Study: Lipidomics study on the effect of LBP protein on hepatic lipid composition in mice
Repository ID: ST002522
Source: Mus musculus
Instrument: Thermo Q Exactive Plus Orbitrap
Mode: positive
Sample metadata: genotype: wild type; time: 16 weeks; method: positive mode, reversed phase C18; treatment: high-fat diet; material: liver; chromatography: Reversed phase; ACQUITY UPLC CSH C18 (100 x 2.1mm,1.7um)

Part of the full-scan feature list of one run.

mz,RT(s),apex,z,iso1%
379.280,554,1.2e6,-,-
802.609,554,1.0e6,-,-
838.559,554,6.6e5,-,-
277.217,554,6.5e5,-,-
1164.819,556,1.4e6,-,-
1148.346,556,1.4e6,2,186
748.072,556,8.4e5,-,-
859.692,556,8.2e5,-,-
1156.330,556,8.1e5,-,-
282.280,556,6.8e5,-,-
391.286,556,6.3e5,-,-
836.607,557,1.6e6,-,-
842.525,557,1.1e6,-,-
768.561,557,7.4e5,-,-
313.238,558,5.7e5,-,-
874.557,559,1.6e6,-,-
722.558,560,1.6e6,1,41
700.576,560,1.5e6,-,-
727.576,560,9.4e5,-,-
690.510,560,9.0e5,-,-
1521.072,560,6.5e5,1,91
795.575,560,6.3e5,-,-
703.578,560,4.8e5,-,-
1498.088,562,1.4e6,1,85
599.506,562,1.1e6,-,-
1553.061,562,4.2e5,-,-
817.558,562,2.7e5,-,-
1502.023,563,1.7e6,1,102
778.481,563,1.0e6,1,56
1194.825,563,9.9e5,1,69
841.647,563,8.1e5,1,72
827.630,563,5.2e5,-,-
1569.068,563,5.0e5,1,63
536.168,563,3.1e5,-,-
826.601,564,3.1e5,-,-
483.369,564,1.6e5,-,-
1506.057,566,8.5e5,1,94
828.555,566,5.1e5,-,-
820.530,566,3.0e5,-,-
909.551,566,2.3e5,-,-
328.258,566,1.7e5,-,-
856.586,567,9.8e5,-,-
878.492,567,4.6e5,1,52
430.382,567,4.2e5,-,-
850.495,567,3.6e5,-,-
872.478,567,3.4e5,-,-
786.015,567,2.5e5,-,-
325.202,567,1.1e5,-,-
1554.056,568,1.5e6,1,101
804.495,568,1.3e6,1,45
625.522,568,1.0e6,-,-
867.666,568,7.0e5,-,-
744.558,568,5.5e5,-,-
853.648,568,4.5e5,-,-
274.275,568,3.7e5,-,-
653.554,568,3.5e5,-,-
1557.072,568,3.2e5,-,-
257.176,568,1.9e5,-,-
279.196,568,1.5e5,-,-
532.387,568,1.4e5,-,-
846.545,570,1.7e6,1,51
1574.120,570,1.4e6,1,94
603.538,570,1.1e6,1,54
1596.100,570,9.7e5,1,72
930.611,570,7.5e5,1,66
202.394,570,6.9e5,-,-
1655.114,570,5.3e5,-,-
309.207,570,3.1e5,-,-
866.467,570,2.5e5,-,-
474.381,570,1.9e5,-,-
202.144,571,1.3e6,-,-
1550.121,571,1.0e6,1,111
202.150,571,9.9e5,-,-
1572.103,571,9.1e5,1,78
898.558,571,6.2e5,-,-
837.611,571,5.4e5,-,-
202.400,571,4.7e5,-,-
933.547,571,3.7e5,-,-
852.621,571,3.7e5,-,-
373.296,571,1.9e5,-,-
241.145,571,1.7e5,-,-
371.281,571,1.5e5,-,-
341.234,571,1.5e5,-,-
819.071,572,1.1e6,-,-
1616.161,572,8.0e5,1,70
1614.150,572,7.4e5,-,-
868.541,572,5.8e5,-,-
1211.364,572,5.6e5,-,-
1567.154,572,3.8e5,-,-
1542.155,572,3.6e5,-,-
353.270,572,3.2e5,-,-
876.804,572,3.1e5,-,-
502.412,572,2.3e5,-,-
299.223,572,2.3e5,-,-
270.215,572,2.0e5,-,-
281.176,572,1.8e5,-,-
519.411,572,1.8e5,-,-
362.291,572,1.8e5,-,-
223.134,572,1.7e5,-,-
344.281,572,1.7e5,-,-
288.254,572,1.6e5,-,-
1500.107,574,9.5e5,1,105
1198.361,574,8.3e5,2,124
796.081,574,8.3e5,-,-
301.542,574,7.3e5,-,-
828.626,574,6.7e5,1,52
803.562,574,4.7e5,-,-
201.639,574,4.6e5,-,-
884.512,574,4.4e5,-,-
411.771,574,4.3e5,-,-
942.545,574,3.9e5,-,-
201.645,574,3.1e5,-,-
201.891,574,2.9e5,-,-
390.323,574,1.8e5,-,-
239.165,574,1.4e5,-,-
1522.086,575,8.0e5,1,86
843.637,575,6.0e5,1,71
788.557,575,5.0e5,-,-
575.506,575,4.5e5,-,-
891.545,575,4.1e5,1,69
865.532,575,3.8e5,1,51
864.529,575,3.6e5,-,-
770.566,575,3.6e5,-,-
504.392,575,2.9e5,-,-
284.296,575,2.1e5,-,-
241.181,575,1.6e5,-,-
302.234,575,1.5e5,-,-
760.490,576,9.1e5,1,49
770.513,576,7.3e5,1,53
792.555,578,7.8e5,-,-
918.610,578,5.2e5,-,-
820.078,578,4.5e5,-,-
641.554,578,3.8e5,-,-
311.259,578,3.7e5,-,-
274.275,578,2.7e5,-,-
1476.861,578,2.7e5,-,-
894.556,578,1.4e5,-,-
285.171,578,8.8e4,-,-
778.542,579,1.4e6,1,59
848.561,579,1.2e6,1,48
900.573,579,7.5e5,1,75
202.647,579,4.6e5,-,-
792.594,579,3.8e5,-,-
1454.878,579,3.7e5,1,68
202.653,579,2.9e5,-,-
887.565,579,2.6e5,-,-
202.899,579,2.4e5,-,-
202.904,579,1.5e5,-,-
532.423,579,1.5e5,-,-
526.434,579,1.5e5,-,-
299.186,579,9.7e4,-,-
556.444,579,8.8e4,-,-
273.134,579,8.8e4,-,-
500.397,579,8.6e4,-,-
228.270,579,7.5e4,-,-
822.604,580,1.2e6,1,61
838.562,580,9.2e5,1,54
774.547,580,9.1e5,1,57
795.574,580,8.7e5,-,-
1450.844,580,8.0e5,1,100
1428.863,580,7.9e5,1,113
601.523,580,3.3e5,1,42
1445.890,580,3.0e5,-,-
329.233,580,1.5e5,-,-
274.166,580,1.2e5,-,-
329.326,580,1.2e5,-,-
297.207,580,1.1e5,-,-
268.200,580,9.8e4,-,-
786.506,581,1.7e6,1,44
854.493,581,4.3e5,1,44
780.496,581,3.6e5,-,-
1484.074,581,3.4e5,-,-
844.587,581,2.4e5,-,-
848.477,581,2.4e5,1,65
1507.058,581,2.2e5,-,-
826.493,581,2.1e5,-,-
922.481,581,1.4e5,-,-
537.169,581,1.2e5,-,-
884.473,581,1.1e5,-,-
312.226,581,1.0e5,-,-
253.181,581,9.0e4,-,-
249.222,581,8.7e4,-,-
468.392,581,8.3e4,-,-
572.491,581,7.9e4,-,-
814.563,583,9.1e5,1,41
711.500,583,4.1e5,-,-
365.107,583,2.6e5,-,-
706.544,583,2.5e5,-,-
860.545,583,2.2e5,1,52
796.532,583,2.2e5,-,-
506.496,583,2.1e5,-,-
482.407,583,1.2e5,-,-
858.527,583,9.9e4,-,-
480.552,584,7.0e5,1,36
546.488,584,6.3e5,1,37
524.506,584,3.4e5,-,-
718.578,584,1.9e5,-,-
807.639,584,1.4e5,-,-
611.468,584,1.0e5,-,-
790.576,586,1.1e6,1,54
